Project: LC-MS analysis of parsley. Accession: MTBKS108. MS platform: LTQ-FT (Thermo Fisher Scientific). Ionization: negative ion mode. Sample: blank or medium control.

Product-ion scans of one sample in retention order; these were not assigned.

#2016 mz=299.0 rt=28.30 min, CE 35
big peaks, over 30%: [253.0]
small peaks, up to 10%: [207.0	236.2	255.0	281.1]

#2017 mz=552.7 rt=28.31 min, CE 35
big peaks, over 30%: [435.2	506.9	534.8]
mid-size peaks, 10 to 30%: [484.8	508.0]
small peaks, up to 10%: [295.9	304.2	464.8	483.6	488.9]

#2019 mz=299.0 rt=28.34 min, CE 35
big peaks, over 30%: [253.0]
small peaks, up to 10%: [207.0	231.1	254.9	269.0	281.1]

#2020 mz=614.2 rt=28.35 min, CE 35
big peaks, over 30%: [525.8	533.4	553.0	588.5	595.9	606.2]
mid-size peaks, 10 to 30%: [566.1	568.1	573.4	590.1	597.1	600.0]

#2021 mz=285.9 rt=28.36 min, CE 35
big peaks, over 30%: [239.8]
small peaks, up to 10%: [240.5	241.2	241.8	268.0]

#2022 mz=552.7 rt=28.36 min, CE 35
big peaks, over 30%: [455.9	519.5	521.5	534.8]
mid-size peaks, 10 to 30%: [443.0	445.0	495.3	510.3	529.1]
small peaks, up to 10%: [505.7]

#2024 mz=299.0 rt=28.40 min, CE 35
big peaks, over 30%: [253.1]
small peaks, up to 10%: [207.1	254.8	281.0]

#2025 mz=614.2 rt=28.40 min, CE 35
big peaks, over 30%: [525.8	553.8	569.3	590.9	595.8	596.8	598.8	605.2]
mid-size peaks, 10 to 30%: [557.8	567.3	570.0]

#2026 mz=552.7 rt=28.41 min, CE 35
big peaks, over 30%: [407.0	461.6	478.8	489.9	506.7	544.6]
mid-size peaks, 10 to 30%: [460.1	515.9	534.3	535.4	537.8]

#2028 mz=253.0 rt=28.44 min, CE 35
big peaks, over 30%: [207.0]
small peaks, up to 10%: [163.0	209.0	234.9]

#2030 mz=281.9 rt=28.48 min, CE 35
big peaks, over 30%: [236.0]
small peaks, up to 10%: [238.1	245.9	254.0	260.0	263.9]

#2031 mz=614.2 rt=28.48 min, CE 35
big peaks, over 30%: [527.5	570.1	573.3	590.9	595.6	603.7	605.4]
mid-size peaks, 10 to 30%: [333.9	552.1	555.7	567.9	568.6	585.9]

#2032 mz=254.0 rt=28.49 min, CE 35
big peaks, over 30%: [207.0	208.0	217.9	236.0]
small peaks, up to 10%: [78.8	157.3	163.0	167.1	185.8	209.8	215.8	225.0	227.1	234.1	254.0]

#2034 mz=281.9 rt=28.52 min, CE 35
big peaks, over 30%: [236.0]
small peaks, up to 10%: [219.9	237.0	238.2	254.0	264.1]

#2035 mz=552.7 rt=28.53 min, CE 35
big peaks, over 30%: [484.8	506.9	535.0	544.2	552.8]
mid-size peaks, 10 to 30%: [296.4	392.4	481.0]

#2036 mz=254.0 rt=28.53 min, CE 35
big peaks, over 30%: [208.0	218.0	235.9]
mid-size peaks, 10 to 30%: [207.0]
small peaks, up to 10%: [100.0	125.1	141.1	153.1	179.9	181.1	183.1	208.9	209.9	216.1	225.9	237.1	238.6]

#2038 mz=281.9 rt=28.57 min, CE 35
big peaks, over 30%: [235.9]
small peaks, up to 10%: [214.2	219.9	237.8	245.9	253.8	263.3	264.0]

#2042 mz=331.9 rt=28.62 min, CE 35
big peaks, over 30%: [285.9]
mid-size peaks, 10 to 30%: [240.0	288.3]
small peaks, up to 10%: [247.9	284.0	295.8	311.9	314.0]

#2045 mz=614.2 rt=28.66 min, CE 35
big peaks, over 30%: [538.0	547.1	572.8	580.5	596.0]
mid-size peaks, 10 to 30%: [568.0	598.8	605.0]

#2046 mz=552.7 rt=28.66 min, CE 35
big peaks, over 30%: [484.7	522.8	534.9]
mid-size peaks, 10 to 30%: [508.4	534.1]
small peaks, up to 10%: [348.0	399.1	518.1]

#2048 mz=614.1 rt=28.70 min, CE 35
big peaks, over 30%: [482.4	547.9	548.7	573.0	596.8	606.3]
mid-size peaks, 10 to 30%: [314.1	522.1	524.9	546.7	552.1	582.7	604.4]
small peaks, up to 10%: [568.0]

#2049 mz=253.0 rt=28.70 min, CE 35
big peaks, over 30%: [207.0]
small peaks, up to 10%: [208.2	209.0	225.5	235.0]

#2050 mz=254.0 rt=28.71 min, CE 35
big peaks, over 30%: [208.0]
mid-size peaks, 10 to 30%: [209.9	217.9	235.9]
small peaks, up to 10%: [164.1	209.1	215.9	223.9	233.3	237.1]

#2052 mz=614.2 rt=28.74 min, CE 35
big peaks, over 30%: [569.5	605.5]
mid-size peaks, 10 to 30%: [468.3	499.6	537.9	546.0	567.8	591.4	604.5]
small peaks, up to 10%: [433.4	568.8	585.6	586.2]

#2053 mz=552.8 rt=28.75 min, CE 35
big peaks, over 30%: [468.0	506.8	508.3	515.0	518.4	530.9	534.3	537.9]
mid-size peaks, 10 to 30%: [438.9	459.2	465.2	489.0	505.8	510.1	534.9]
small peaks, up to 10%: [472.9]

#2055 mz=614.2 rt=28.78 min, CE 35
big peaks, over 30%: [557.0	595.8	604.8]
mid-size peaks, 10 to 30%: [331.4	541.0	546.1]
small peaks, up to 10%: [478.6	524.8]

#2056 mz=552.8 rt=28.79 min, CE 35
big peaks, over 30%: [438.1	452.0	452.8	479.0	485.0	522.5	523.2	529.9	534.8	544.0]
mid-size peaks, 10 to 30%: [436.6	494.4	506.5]

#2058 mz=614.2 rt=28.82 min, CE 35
big peaks, over 30%: [470.8	568.9	591.4	596.1	605.4]
mid-size peaks, 10 to 30%: [207.1	427.9	527.4	557.2	567.7	572.0	578.0	585.2	592.9]
small peaks, up to 10%: [597.0]

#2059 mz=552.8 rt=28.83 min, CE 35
big peaks, over 30%: [506.7	509.0	519.4	524.0]
mid-size peaks, 10 to 30%: [490.0	525.9]
small peaks, up to 10%: [208.2	460.1]

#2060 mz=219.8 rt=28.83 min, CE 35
big peaks, over 30%: [201.1	201.9]
mid-size peaks, 10 to 30%: [173.9	204.9]
small peaks, up to 10%: [84.9	88.9	129.7	146.0	157.1	172.6	175.1	175.9	181.9	184.0	192.0	203.7	219.9]
